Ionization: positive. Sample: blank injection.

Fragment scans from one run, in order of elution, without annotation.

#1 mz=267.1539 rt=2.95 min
122.974(6)
123.121(6)
143.067(5)
163.028(6)
167.027(6)
168.999(5)
209.077(6)
220.954(5)
221.091(5)
225.021(6)
233.139(5)
233.162(8)
249.135(5)
251.084(6)
267.157(100)

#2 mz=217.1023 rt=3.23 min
97.101(7)
124.073(8)
127.005(13)
128.987(8)
161.012(5)
179.031(13)
193.001(11)
195.015(8)
198.139(7)
203.990(10)
211.014(5)
217.104(100)

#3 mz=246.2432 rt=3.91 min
106.088(6)
167.016(5)
171.975(4)
175.053(6)
186.948(5)
202.970(6)
203.023(5)
224.076(4)
229.238(6)
237.154(6)
239.112(6)
246.245(100)

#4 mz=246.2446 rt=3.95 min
88.067(11)
106.084(6)
111.083(9)
167.025(6)
191.028(8)
192.022(6)
202.218(14)
204.912(5)
209.152(5)
226.081(8)
228.236(9)
246.244(100)

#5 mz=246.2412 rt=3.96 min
106.087(61)
130.932(63)
137.095(44)
139.155(85)
158.021(56)
168.107(63)
182.123(66)
183.120(54)
196.013(73)
228.030(51)
228.226(100)
229.017(56)
230.934(41)

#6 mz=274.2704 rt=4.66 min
88.073(3)
89.081(3)
106.086(4)
107.068(3)
130.933(2)
131.004(2)
155.015(2)
177.990(2)
212.238(2)
215.051(3)
217.014(2)
245.073(2)
247.997(2)
252.052(4)
253.087(3)
256.200(2)
256.265(15)
274.274(100)

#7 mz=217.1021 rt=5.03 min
83.049(82)
99.124(95)
151.941(64)
167.024(100)
168.102(82)
177.168(67)
183.103(51)
193.004(51)
195.052(69)
201.033(62)
204.992(82)
205.057(64)
209.033(54)
213.754(44)

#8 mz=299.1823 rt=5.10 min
81.059(11)
89.061(11)
109.103(8)
115.037(14)
149.010(7)
170.044(9)
198.033(13)
211.135(8)
241.139(10)
245.069(7)
253.199(10)
263.012(8)
276.097(12)
281.194(11)
287.106(8)
297.168(19)
297.241(8)
299.183(100)

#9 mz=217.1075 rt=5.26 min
84.961(6)
107.051(10)
145.070(9)
159.100(8)
175.002(10)
178.007(11)
204.092(11)
211.013(7)
215.151(5)
217.106(100)

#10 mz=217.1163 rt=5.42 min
128.969(100)
134.990(50)
151.941(82)
165.007(68)
177.007(53)
189.064(71)
193.006(53)
197.009(62)
208.086(85)

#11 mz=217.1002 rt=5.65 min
109.102(100)
110.073(78)
111.040(100)
168.030(72)
173.097(91)
174.953(69)
192.002(66)
193.009(63)
194.086(84)
195.018(94)

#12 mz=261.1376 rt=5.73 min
128.987(89)
206.998(100)
215.043(54)
233.090(57)
237.007(77)
240.033(97)
255.099(51)
256.058(63)
256.989(80)

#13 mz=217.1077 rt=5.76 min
111.123(10)
128.987(6)
151.932(7)
155.108(8)
169.945(8)
170.985(6)
174.990(5)
176.030(7)
176.972(9)
177.011(5)
177.109(6)
192.993(6)
195.016(8)
204.155(6)
206.048(15)
217.105(100)

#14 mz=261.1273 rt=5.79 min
132.095(5)
196.991(9)
209.034(6)
215.035(4)
235.093(9)
239.153(7)
258.156(6)
261.129(100)

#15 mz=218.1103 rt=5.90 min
123.074(100)
131.002(46)
154.000(59)
158.011(59)
161.016(46)
187.060(72)
203.093(69)
205.039(80)

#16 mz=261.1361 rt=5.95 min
140.990(58)
181.099(50)
186.030(76)
187.034(100)
189.024(55)
207.050(50)
216.055(68)
219.018(82)
219.118(61)
236.123(42)
252.098(74)

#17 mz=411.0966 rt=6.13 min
85.031(12)
89.060(12)
109.066(7)
127.076(9)
141.038(11)
157.014(9)
157.103(13)
167.101(8)
194.946(8)
196.099(13)
230.072(9)
267.043(7)
296.040(7)
305.933(8)
312.258(11)
393.234(8)
403.692(9)
411.091(100)

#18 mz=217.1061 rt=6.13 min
116.990(7)
172.094(11)
176.104(11)
181.101(8)
215.031(5)
217.108(100)

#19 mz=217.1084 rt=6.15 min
74.935(7)
149.012(5)
157.022(9)
157.122(7)
159.065(10)
174.954(8)
184.020(8)
199.134(5)
213.064(9)
217.105(100)

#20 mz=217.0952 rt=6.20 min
98.990(68)
135.969(51)
152.887(65)
159.103(100)
177.006(49)
185.035(86)

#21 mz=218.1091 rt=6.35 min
171.117(67)
183.938(58)
212.118(100)

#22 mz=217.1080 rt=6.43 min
117.039(8)
136.933(7)
149.021(5)
150.966(6)
151.978(5)
152.059(6)
157.027(7)
189.037(5)
192.792(9)
217.106(100)

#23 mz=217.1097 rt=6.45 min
80.949(18)
145.047(5)
161.990(8)
217.106(100)

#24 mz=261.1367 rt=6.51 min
81.068(56)
85.070(100)
204.113(41)

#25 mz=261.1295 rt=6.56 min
128.071(8)
132.956(5)
147.086(9)
162.047(6)
185.040(10)
189.076(7)
214.146(7)
215.160(10)
217.157(8)
261.131(100)

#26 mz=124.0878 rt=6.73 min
84.960(6)
124.088(100)

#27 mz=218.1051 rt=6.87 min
110.029(53)
132.967(49)
216.100(64)
218.108(100)

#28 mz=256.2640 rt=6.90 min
81.069(7)
144.143(9)
177.079(8)
184.971(11)
199.173(7)
218.233(5)
221.265(9)
239.128(12)
256.265(100)

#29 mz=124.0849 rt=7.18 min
97.065(5)
118.963(4)
124.087(100)

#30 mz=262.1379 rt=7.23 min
135.004(100)
220.076(63)

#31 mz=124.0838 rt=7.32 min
84.058(5)
96.045(4)
124.087(100)

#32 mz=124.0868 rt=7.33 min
79.055(7)
124.086(100)

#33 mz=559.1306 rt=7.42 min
157.982(2)
191.004(3)
225.044(4)
241.032(2)
282.019(2)
284.051(3)
298.084(3)
300.076(4)
302.217(3)
319.049(3)
373.099(8)
374.087(3)
374.106(3)
507.223(4)
533.083(2)
557.258(3)
557.330(2)
559.129(100)

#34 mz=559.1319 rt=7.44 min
86.097(4)
180.961(2)
214.981(2)
285.042(3)
299.063(3)
300.062(3)
301.058(4)
357.071(3)
371.102(2)
373.095(12)
374.098(3)
377.176(2)
441.091(3)
446.157(2)
448.062(3)
474.683(3)
557.367(3)
559.133(100)

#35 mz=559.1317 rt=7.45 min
223.069(5)
225.064(7)
279.122(4)
297.044(3)
300.059(3)
301.060(4)
310.936(3)
316.971(3)
340.162(4)
372.101(3)
373.092(5)
375.097(3)
386.894(3)
466.229(3)
469.228(3)
523.141(3)
544.182(3)
559.132(100)

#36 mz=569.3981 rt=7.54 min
266.022(7)
283.171(6)
283.284(10)
293.124(7)
357.105(5)
365.183(6)
385.269(7)
390.057(7)
407.338(5)
415.282(6)
445.011(7)
566.501(7)
566.795(7)
567.227(6)
567.307(6)
567.354(7)
567.407(9)
569.397(100)

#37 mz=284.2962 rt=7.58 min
141.123(8)
190.096(7)
211.159(5)
263.080(4)
264.256(6)
282.199(4)
284.298(100)

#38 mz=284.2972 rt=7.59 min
95.047(8)
145.097(9)
159.101(6)
183.995(7)
201.978(6)
205.122(7)
237.175(6)
267.270(6)
275.068(7)
284.294(100)

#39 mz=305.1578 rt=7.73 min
162.999(6)
303.087(8)
303.145(6)
305.158(100)

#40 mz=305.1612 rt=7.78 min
132.997(59)
201.017(50)
262.127(41)
286.956(44)
303.146(100)
303.194(41)

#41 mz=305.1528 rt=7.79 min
129.927(4)
137.069(4)
148.055(7)
159.006(5)
174.092(4)
260.168(5)
262.151(4)
269.010(6)
276.052(5)
284.981(5)
303.134(10)
305.157(100)

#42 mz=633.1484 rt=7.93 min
79.057(5)
108.084(5)
164.081(6)
209.068(4)
226.040(6)
231.054(5)
242.847(6)
246.986(4)
297.085(6)
299.096(5)
329.156(5)
356.074(7)
369.215(5)
373.105(10)
401.301(5)
447.135(5)
631.107(5)
633.150(100)

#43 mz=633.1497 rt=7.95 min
91.058(2)
157.087(2)
223.062(4)
228.044(3)
285.000(3)
299.062(3)
301.053(3)
311.291(2)
357.076(2)
362.023(3)
371.100(7)
373.104(7)
374.102(4)
431.081(3)
540.281(2)
573.331(2)
592.126(2)
633.148(100)

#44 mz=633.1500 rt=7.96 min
210.962(3)
223.070(5)
224.059(2)
225.053(2)
267.999(2)
287.136(3)
297.092(3)
299.059(3)
301.060(4)
356.073(4)
371.103(3)
372.096(5)
373.086(8)
373.118(3)
374.097(3)
630.989(3)
631.628(3)
633.153(100)

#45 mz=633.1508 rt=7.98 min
108.086(3)
161.125(3)
190.916(3)
225.041(3)
226.040(3)
285.015(3)
299.062(4)
325.868(3)
343.013(3)
355.064(3)
357.079(3)
371.102(6)
373.099(17)
374.094(3)
374.143(3)
447.116(5)
450.117(3)
633.151(100)

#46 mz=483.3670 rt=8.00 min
128.953(7)
149.074(6)
169.195(8)
175.075(6)
200.107(7)
206.900(12)
216.082(6)
233.907(7)
237.108(9)
249.150(7)
313.379(6)
316.779(7)
392.187(10)
465.378(8)
480.338(6)
481.323(7)
481.355(10)
483.369(100)

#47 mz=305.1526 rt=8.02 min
159.133(46)
162.907(100)
202.080(58)
234.151(29)
240.982(32)
244.173(37)
298.920(37)
303.109(42)

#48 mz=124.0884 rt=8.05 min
107.067(9)
124.087(100)

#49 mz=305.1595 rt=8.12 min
107.078(5)
135.026(3)
164.902(4)
183.125(6)
184.883(3)
194.097(5)
231.140(4)
261.106(5)
303.115(4)
303.135(5)
305.158(100)

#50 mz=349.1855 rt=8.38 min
85.099(8)
137.100(7)
284.929(10)
310.171(6)
312.222(11)
322.189(7)
347.137(15)
349.184(100)

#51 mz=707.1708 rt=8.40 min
79.058(4)
137.056(4)
190.904(4)
223.063(5)
224.058(4)
225.040(4)
239.091(3)
265.074(4)
299.066(9)
305.019(4)
313.205(4)
316.098(4)
357.040(5)
371.101(4)
372.099(4)
589.496(4)
705.505(6)
707.168(100)

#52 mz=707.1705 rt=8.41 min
81.066(4)
223.063(6)
225.059(9)
285.814(3)
297.094(3)
301.058(4)
317.105(3)
355.064(5)
357.069(4)
360.030(3)
371.099(12)
372.098(4)
373.100(9)
397.367(4)
431.088(5)
508.684(4)
705.464(3)
707.168(100)

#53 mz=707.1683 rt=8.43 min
117.082(4)
175.109(3)
207.035(4)
225.050(3)
281.050(3)
284.036(3)
285.014(4)
302.070(3)
371.098(4)
372.102(6)
373.089(5)
374.093(5)
374.210(4)
431.084(7)
447.111(4)
693.139(3)
703.352(3)
707.169(100)

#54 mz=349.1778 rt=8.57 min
162.909(71)
173.079(97)
176.888(71)
189.151(87)
207.025(58)
246.078(100)
347.171(84)

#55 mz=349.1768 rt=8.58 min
83.024(80)
139.038(57)
209.154(100)
222.051(70)
263.131(87)
280.270(57)
307.091(63)

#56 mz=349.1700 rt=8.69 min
85.029(69)
191.112(62)
209.067(93)
241.162(72)
245.117(55)
312.074(79)
315.121(55)
330.168(100)
333.202(66)
347.167(76)
347.192(72)

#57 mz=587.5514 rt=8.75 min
80.949(17)
119.108(7)
175.148(7)
178.900(6)
180.919(7)
203.045(5)
208.892(6)
219.067(7)
225.102(7)
255.131(7)
274.174(6)
295.219(8)
327.050(5)
346.790(7)
507.351(8)
556.301(7)
585.439(5)
587.552(100)

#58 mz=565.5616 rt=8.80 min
158.961(2)
199.200(3)
281.291(7)
282.279(44)
283.278(9)
299.309(15)
300.313(5)
309.323(6)
310.313(61)
311.313(13)
327.339(14)
328.351(2)
361.322(3)
398.178(2)
444.233(3)
550.064(2)
563.369(3)
565.570(100)

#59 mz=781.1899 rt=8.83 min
117.089(11)
137.105(8)
175.126(14)
189.933(7)
190.908(7)
215.138(10)
251.123(7)
297.079(6)
299.061(11)
300.062(13)
301.059(6)
301.291(8)
371.100(13)
422.953(7)
447.120(9)
464.182(7)
506.106(7)
781.187(100)

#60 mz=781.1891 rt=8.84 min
162.910(8)
166.129(14)
271.159(10)
287.192(8)
301.054(9)
313.112(10)
344.001(9)
355.073(13)
356.073(10)
357.054(8)
357.077(8)
371.098(16)
372.103(15)
446.128(10)
670.489(9)
701.476(9)
779.241(10)
781.186(100)

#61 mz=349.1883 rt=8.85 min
154.066(50)
189.092(52)
231.175(43)
293.135(100)
333.196(36)
347.221(93)

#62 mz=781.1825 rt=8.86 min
203.141(6)
206.863(7)
215.139(6)
247.831(7)
282.050(6)
299.059(8)
309.207(7)
355.070(15)
356.074(8)
371.100(7)
372.128(6)
400.751(7)
446.126(8)
543.242(6)
778.236(6)
779.229(9)
779.363(7)
781.185(100)

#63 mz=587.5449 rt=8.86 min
80.948(6)
188.906(6)
239.095(5)
248.853(5)
248.980(5)
264.279(9)
283.938(7)
349.967(7)
353.152(6)
357.249(5)
385.177(5)
439.959(5)
475.235(5)
476.173(7)
500.332(5)
585.306(5)
585.482(5)
587.548(100)

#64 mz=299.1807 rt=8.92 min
115.107(6)
123.042(5)
185.880(5)
252.873(7)
272.137(8)
279.990(8)
297.159(5)
299.184(100)

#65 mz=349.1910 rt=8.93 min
136.048(45)
253.108(52)
291.162(67)
308.173(40)
347.148(50)
347.183(100)

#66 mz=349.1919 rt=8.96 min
105.076(75)
110.067(64)
207.105(100)
210.191(79)
305.150(89)
347.195(82)

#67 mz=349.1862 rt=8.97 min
120.991(6)
187.115(4)
247.133(3)
263.198(3)
265.052(2)
291.085(3)
303.841(6)
304.029(3)
347.170(8)
347.319(3)
349.184(100)

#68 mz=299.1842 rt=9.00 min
110.057(9)
129.987(5)
137.133(7)
184.882(8)
204.138(8)
240.106(5)
254.185(7)
270.140(10)
284.065(8)
297.242(7)
299.183(100)

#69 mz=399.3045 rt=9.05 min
137.064(51)
149.988(94)
180.107(41)
181.087(59)
190.902(39)
190.934(45)
204.063(43)
208.914(35)
225.058(47)
256.906(47)
258.912(37)
269.957(65)
397.007(51)
397.218(100)
397.388(37)

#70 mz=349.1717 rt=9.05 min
182.892(91)
195.055(78)
231.058(94)
266.112(53)
329.094(66)
347.169(100)
347.255(69)

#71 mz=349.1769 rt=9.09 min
184.099(25)
347.168(100)
347.226(39)

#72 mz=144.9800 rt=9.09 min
121.966(100)
123.965(10)
131.962(30)
144.983(14)

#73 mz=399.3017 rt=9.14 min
190.907(57)
195.101(40)
205.030(38)
205.195(32)
217.925(32)
247.927(43)
267.114(42)
282.238(47)
321.119(34)
379.327(57)
380.194(45)
397.288(100)

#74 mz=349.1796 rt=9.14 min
120.984(62)
148.085(55)
173.128(62)
197.002(62)
231.056(64)
347.166(67)
347.220(100)
